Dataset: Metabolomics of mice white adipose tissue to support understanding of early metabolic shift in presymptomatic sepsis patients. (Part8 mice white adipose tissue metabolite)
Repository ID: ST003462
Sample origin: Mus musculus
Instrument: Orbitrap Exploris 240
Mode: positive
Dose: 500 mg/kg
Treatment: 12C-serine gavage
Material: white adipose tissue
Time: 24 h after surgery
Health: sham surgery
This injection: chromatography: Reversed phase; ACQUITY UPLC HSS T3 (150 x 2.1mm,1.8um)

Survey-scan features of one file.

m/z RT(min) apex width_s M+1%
521.828 11.44 6.8e4 7 -
113.096 11.44 6.6e4 10 -
89.964 11.44 6.5e4 12 -
158.962 11.44 6.1e4 8 -
230.183 11.44 5.3e4 15 -
702.536 11.45 3.9e5 9 42
564.359 11.45 8.6e4 138 -
249.206 11.45 7.7e4 15 -
200.164 11.46 7.0e4 6 -
672.411 11.46 6.3e4 9 -
532.710 11.46 5.8e4 5 -
658.510 11.48 5.4e5 7 40
565.855 11.48 8.8e4 11 -
624.236 11.48 7.1e4 16 -
619.527 11.48 6.5e4 5 -
549.455 11.49 7.8e4 20 -
518.813 11.49 6.3e4 18 -
152.969 11.50 6.2e4 4 -
284.267 11.50 6.1e4 7 -
557.348 11.51 8.5e4 7 -
336.326 11.51 7.6e4 37 -
70.073 11.51 7.2e4 75 -
206.988 11.51 6.5e4 5 -
181.987 11.52 7.4e4 22 -
587.868 11.52 7.1e4 12 -
469.295 11.52 6.8e4 8 -
153.127 11.52 6.4e4 11 -
196.126 11.52 5.9e4 5 -
143.070 11.53 8.1e4 57 -
719.703 11.53 6.9e4 16 -
267.268 11.53 6.9e4 9 -
229.143 11.53 6.5e4 9 -
93.070 11.53 5.4e4 15 -
548.452 11.54 2.3e5 38 -
115.039 11.54 1.4e5 13 -
243.195 11.54 7.3e4 26 -
150.112 11.54 6.2e4 10 -
245.051 11.54 6.0e4 7 -
553.407 11.55 4.8e5 24 31
253.143 11.55 6.9e4 23 -
369.384 11.55 5.8e4 8 -
225.185 11.55 5.7e4 5 -
87.077 11.56 2.4e5 77 -
470.351 11.56 1.0e5 7 -
315.134 11.56 8.8e4 56 -
679.341 11.56 7.0e4 5 -
700.427 11.56 6.9e4 10 -
734.569 11.56 6.9e4 34 -
280.264 11.56 6.2e4 5 -
496.421 11.56 5.3e4 15 -
327.078 11.57 7.6e4 36 -
481.890 11.57 6.9e4 5 -
479.371 11.57 5.9e4 4 -
135.969 11.57 5.9e4 11 -
513.415 11.58 1.9e5 21 35
127.075 11.58 7.4e4 20 -
267.231 11.58 7.0e4 17 -
556.442 11.58 6.5e4 10 -
192.008 11.58 6.2e4 11 -
369.428 11.58 6.0e4 6 -
67.054 11.58 5.8e4 5 -
142.123 11.58 5.7e4 6 -
361.222 11.58 5.5e4 6 -
543.842 11.58 5.2e4 7 -
213.160 11.60 8.7e4 20 -
760.463 11.60 7.1e4 11 -
88.022 11.60 6.2e4 15 -
155.047 11.60 5.9e4 5 -
127.112 11.61 8.3e4 40 -
246.178 11.61 6.2e4 5 -
230.890 11.61 6.2e4 11 -
428.381 11.62 7.7e4 21 -
287.269 11.62 7.2e4 18 -
197.117 11.62 7.0e4 22 -
287.149 11.63 9.2e4 115 -
331.889 11.63 8.6e4 24 -
300.290 11.63 7.7e4 24 -
341.361 11.63 5.6e4 9 -
426.325 11.64 1.2e5 14 -
438.379 11.65 5.7e5 9 -
371.363 11.65 3.0e5 5 28
272.258 11.65 2.1e5 6 -
631.392 11.65 7.9e4 24 -
163.075 11.65 7.0e4 28 -
609.881 11.65 6.9e4 13 -
193.159 11.65 6.3e4 4 -
185.154 11.65 5.8e4 5 -
340.358 11.66 1.7e5 28 -
277.214 11.66 1.5e5 5 -
237.221 11.66 1.4e5 7 -
517.778 11.66 9.1e4 37 -
339.251 11.66 8.6e4 4 -
639.397 11.66 5.7e4 7 -
255.232 11.67 4.2e5 7 -
394.353 11.67 2.8e5 9 27
377.326 11.67 1.4e5 9 -
477.301 11.67 9.1e4 24 -
573.359 11.67 7.8e4 26 -
267.268 11.67 7.3e4 24 -
337.932 11.67 6.2e4 13 -
288.290 11.67 5.4e4 5 -
315.253 11.68 4.9e5 7 22
129.091 11.68 9.9e4 7 -
415.211 11.68 7.3e4 17 -
229.143 11.68 6.7e4 4 -
152.969 11.68 6.6e4 9 -
449.360 11.70 9.7e4 38 -
241.180 11.71 7.9e4 21 -
253.180 11.71 7.9e4 48 -
144.066 11.71 7.5e4 11 -
543.842 11.71 6.4e4 7 -
747.567 11.72 1.1e5 8 -
97.101 11.72 8.0e4 30 -
557.348 11.72 7.7e4 10 -
489.315 11.72 6.0e4 8 -
244.227 11.73 7.2e4 13 -
601.374 11.73 7.1e4 6 -
319.284 11.73 6.8e4 12 -
237.185 11.73 6.8e4 5 -
538.539 11.73 6.5e4 51 -
394.301 11.73 6.0e4 7 -
313.310 11.74 7.6e4 11 -
197.154 11.74 7.6e4 71 -
565.855 11.74 7.5e4 18 -
595.371 11.74 6.9e4 10 -
444.405 11.75 8.3e4 27 -
327.078 11.75 8.2e4 26 -
206.988 11.75 7.5e4 7 -
337.272 11.75 7.1e4 32 -
187.096 11.75 6.0e4 3 -
440.268 11.75 5.6e4 7 -
554.176 11.76 5.7e5 5 45
702.536 11.76 3.8e5 8 -
371.101 11.76 3.1e5 5 31
393.298 11.76 2.3e5 13 -
270.316 11.76 1.5e5 7 -
537.149 11.76 1.2e5 4 -
181.987 11.76 7.8e4 5 -
257.247 11.76 7.6e4 34 -
199.133 11.76 7.6e4 15 -
521.773 11.76 6.5e4 20 -
285.206 11.76 5.8e4 10 -
402.358 11.77 1.0e5 25 -
70.065 11.77 8.5e4 130 -
388.342 11.77 8.5e4 12 -
446.801 11.77 8.3e4 117 -
323.916 11.77 8.1e4 45 -
491.309 11.77 7.8e4 34 -
624.236 11.77 7.3e4 36 -
185.154 11.77 7.3e4 12 -
297.242 11.77 6.8e4 9 -
431.777 11.77 6.5e4 4 -
184.144 11.77 5.6e4 12 -
445.288 11.77 5.5e4 6 -
658.510 11.78 5.5e5 7 31
632.277 11.78 6.2e4 12 -
427.378 11.79 2.3e5 38 -
311.164 11.79 1.2e5 7 -
193.159 11.79 6.9e4 10 -
135.969 11.79 6.3e4 4 -
172.170 11.81 7.0e4 36 -
196.126 11.81 5.6e4 5 -
318.264 11.81 5.4e4 10 -
614.484 11.83 6.0e5 8 34
369.384 11.83 2.4e5 8 -
213.185 11.83 7.7e4 47 -
88.022 11.83 7.6e4 9 -
716.437 11.83 6.9e4 7 -
148.097 11.83 6.3e4 20 -
192.008 11.83 6.3e4 16 -
193.143 11.84 1.0e5 164 -
365.303 11.84 6.6e4 6 -
168.102 11.85 6.6e4 33 -
87.086 11.85 6.4e4 11 -
271.206 11.86 1.1e5 7 -
154.123 11.86 7.7e4 24 -
183.174 11.86 7.3e4 19 -
361.222 11.86 6.7e4 32 -
469.295 11.87 7.4e4 26 -
89.964 11.87 6.2e4 11 -
730.532 11.88 1.0e5 7 -
152.969 11.88 7.1e4 5 -
470.812 11.88 6.2e4 9 -
347.125 11.89 8.3e4 11 -
326.147 11.89 7.2e4 15 -
230.183 11.89 6.8e4 11 -
135.969 11.89 5.9e4 6 -
323.916 11.90 8.3e4 26 -
73.969 11.90 7.3e4 11 -
233.175 11.90 6.3e4 9 -
422.311 11.90 6.3e4 5 -
440.410 11.93 3.9e5 5 29
377.229 11.93 2.1e5 5 -
686.504 11.93 1.8e5 8 36
348.274 11.93 9.0e4 6 -
503.799 11.93 7.6e4 55 -
587.868 11.93 7.5e4 9 -
229.143 11.93 5.5e4 9 -
527.435 11.94 2.3e5 7 -
270.279 11.94 1.5e5 7 -
93.070 11.94 6.9e4 17 -
115.039 11.95 1.4e5 30 -
719.703 11.95 8.5e4 40 -
595.371 11.95 7.2e4 10 -
215.126 11.95 7.1e4 35 -
85.101 11.95 7.1e4 69 -
246.243 11.95 6.6e4 3 -
218.211 11.95 6.0e4 18 -
643.482 11.96 9.0e4 7 -
518.813 11.96 8.3e4 27 -
619.528 11.96 7.9e4 26 -
557.348 11.96 7.4e4 10 -
631.392 11.96 7.3e4 7 -
213.160 11.96 7.2e4 7 -
187.096 11.96 7.1e4 13 -
225.185 11.96 6.5e4 21 -
514.789 11.96 5.9e4 7 -
309.240 11.96 5.6e4 11 -
551.345 11.98 6.9e4 5 -
336.326 11.98 5.7e4 8 -
253.142 11.98 5.7e4 8 -
423.274 11.98 5.6e4 5 -
300.290 11.99 4.2e5 6 -
642.479 11.99 2.3e5 9 -
521.829 11.99 8.3e4 38 -
153.127 11.99 7.4e4 13 -
601.374 11.99 5.9e4 7 -
388.394 12.00 2.6e5 6 31
200.164 12.00 8.5e4 16 -
322.272 12.00 8.0e4 5 -
395.356 12.00 7.0e4 7 -
313.310 12.00 6.6e4 14 -
549.456 12.00 5.7e4 5 -
434.852 12.01 8.2e4 30 -
272.258 12.01 7.7e4 13 -
163.075 12.01 7.5e4 31 -
343.296 12.01 7.0e4 3 -
365.303 12.01 6.3e4 17 -
268.227 12.01 6.3e4 11 -
598.453 12.03 2.6e5 10 38
113.096 12.03 8.9e4 53 -
230.183 12.03 5.6e4 5 -
533.280 12.04 1.5e5 7 -
496.421 12.04 6.6e4 7 -
469.329 12.04 5.9e4 8 -
148.973 12.05 7.3e4 7 -
152.969 12.05 6.5e4 15 -
230.890 12.05 6.0e4 8 -
175.036 12.05 5.7e4 6 -
103.075 12.06 6.6e4 3 -
543.842 12.07 8.8e4 36 -
495.224 12.07 8.2e4 64 -
376.820 12.07 7.0e4 5 -
97.101 12.07 6.3e4 12 -
87.082 12.08 4.4e5 3 -
249.206 12.08 7.4e4 35 -
129.048 12.08 7.1e4 6 -
133.959 12.08 6.0e4 9 -
297.242 12.08 5.2e4 6 -
554.429 12.09 2.7e5 8 -
135.102 12.09 7.0e4 21 -
181.987 12.09 6.9e4 43 -
246.178 12.09 6.8e4 30 -
150.112 12.09 6.4e4 13 -
532.710 12.10 7.4e4 32 -
521.773 12.11 7.9e4 20 -
551.346 12.11 7.8e4 4 -
579.362 12.11 7.4e4 22 -
125.032 12.11 7.2e4 11 -
119.086 12.11 7.1e4 3 -
133.962 12.11 5.2e4 5 -
746.562 12.12 1.1e5 7 -
304.942 12.12 5.9e4 7 -
388.342 12.14 1.6e5 6 -
144.066 12.14 8.6e4 150 -
187.096 12.14 7.3e4 6 -
555.430 12.14 7.2e4 7 -
467.301 12.14 6.9e4 14 -
143.107 12.14 6.8e4 6 -
431.777 12.14 6.2e4 7 -
245.051 12.14 6.0e4 7 -
125.107 12.14 5.3e4 9 -
609.380 12.15 9.4e4 70 -
267.230 12.15 8.4e4 14 -
230.890 12.15 6.8e4 10 -
196.126 12.15 5.6e4 4 -
702.537 12.16 1.7e5 7 -
595.371 12.16 6.9e4 8 -
193.159 12.16 6.6e4 36 -
88.022 12.16 6.5e4 16 -
510.400 12.17 2.6e5 9 29
187.133 12.17 7.4e4 43 -
643.482 12.17 6.0e4 3 -
343.296 12.17 5.9e4 5 -
192.008 12.17 5.2e4 3 -
730.531 12.18 1.0e5 11 -
183.174 12.18 7.2e4 38 -
244.227 12.18 7.1e4 37 -
658.510 12.19 1.9e5 8 40
573.358 12.19 7.9e4 7 -
587.868 12.19 7.4e4 5 -
434.853 12.19 5.6e4 8 -
631.393 12.20 8.1e4 6 -
119.085 12.20 6.4e4 20 -
402.358 12.20 6.3e4 10 -
549.507 12.20 6.1e4 6 -
213.185 12.20 5.3e4 9 -
481.891 12.20 5.2e4 7 -
225.185 12.21 7.3e4 3 -
632.277 12.21 6.9e4 24 -
73.969 12.21 6.4e4 17 -
206.988 12.21 6.3e4 11 -
253.946 12.21 6.2e4 24 -
469.329 12.21 5.6e4 9 -
106.086 12.21 5.5e4 12 -
466.374 12.22 1.9e5 9 -
344.316 12.22 1.6e5 7 -
469.295 12.22 8.0e4 34 -
255.158 12.22 8.0e4 112 -
197.154 12.22 7.3e4 35 -
114.055 12.22 6.4e4 18 -
326.147 12.22 6.2e4 6 -
549.416 12.23 6.2e4 9 -
477.803 12.23 5.6e4 7 -
614.484 12.24 2.1e5 7 41
315.253 12.24 8.6e4 11 -
601.375 12.24 6.4e4 7 -
130.123 12.26 6.2e4 10 -
141.001 12.26 5.9e4 8 -
340.358 12.26 5.8e4 7 -
221.153 12.26 5.6e4 3 -
297.279 12.27 2.2e5 7 -
337.271 12.27 1.1e5 12 -
127.112 12.27 7.2e4 61 -
653.407 12.27 6.9e4 27 -
184.133 12.27 6.4e4 23 -
313.177 12.27 6.2e4 5 -
267.268 12.27 6.0e4 11 -
448.350 12.27 5.5e4 20 -
556.441 12.27 5.5e4 7 -
716.436 12.27 5.5e4 7 -
570.458 12.28 2.8e5 7 30
131.070 12.28 8.2e4 152 -
522.753 12.28 6.0e4 6 -
454.767 12.28 5.6e4 6 -
207.159 12.28 5.6e4 7 -
158.962 12.29 6.3e4 6 -
218.211 12.29 6.0e4 5 -
148.097 12.29 5.5e4 9 -
143.107 12.29 5.4e4 5 -
529.332 12.30 6.6e4 14 -
573.358 12.30 6.1e4 3 -
129.048 12.30 5.9e4 5 -
257.247 12.31 8.5e4 26 -
347.125 12.31 7.5e4 20 -
359.243 12.31 7.4e4 63 -
196.126 12.31 6.8e4 9 -
511.327 12.31 6.5e4 11 -
97.101 12.31 6.2e4 4 -
230.183 12.31 6.0e4 13 -
88.039 12.31 5.3e4 5 -
526.431 12.32 2.6e5 9 29
309.240 12.32 1.0e5 26 -
422.348 12.32 9.4e4 19 -
306.300 12.32 7.3e4 9 -
157.084 12.33 5.5e4 6 -
642.479 12.34 1.9e5 8 50
213.185 12.34 7.4e4 41 -
168.102 12.34 7.3e4 19 -
268.227 12.34 7.1e4 8 -
287.258 12.34 6.5e4 12 -
452.395 12.34 6.5e4 6 -
150.112 12.34 6.4e4 7 -
422.311 12.34 5.5e4 5 -
608.386 12.34 5.5e4 8 -
115.039 12.36 1.4e5 41 -
103.075 12.36 7.2e4 17 -
343.296 12.36 7.2e4 9 -
133.959 12.36 5.3e4 10 -
474.415 12.37 1.0e5 34 -
272.258 12.37 7.9e4 72 -
243.195 12.37 7.6e4 72 -
172.170 12.37 6.9e4 21 -
518.812 12.37 6.4e4 10 -
327.078 12.38 9.3e4 118 -
579.362 12.38 7.6e4 13 -
267.268 12.38 7.2e4 24 -
152.969 12.38 6.6e4 8 -
760.463 12.38 6.5e4 18 -
376.820 12.38 6.4e4 8 -
106.086 12.38 6.4e4 3 -
495.345 12.38 6.2e4 5 -
479.371 12.39 3.5e5 32 31
482.405 12.39 2.8e5 7 31
598.452 12.39 2.6e5 7 40
601.375 12.39 8.8e4 6 -
319.284 12.39 8.3e4 53 -
215.126 12.39 7.4e4 30 -
385.379 12.40 2.2e5 7 -
125.032 12.40 7.6e4 79 -
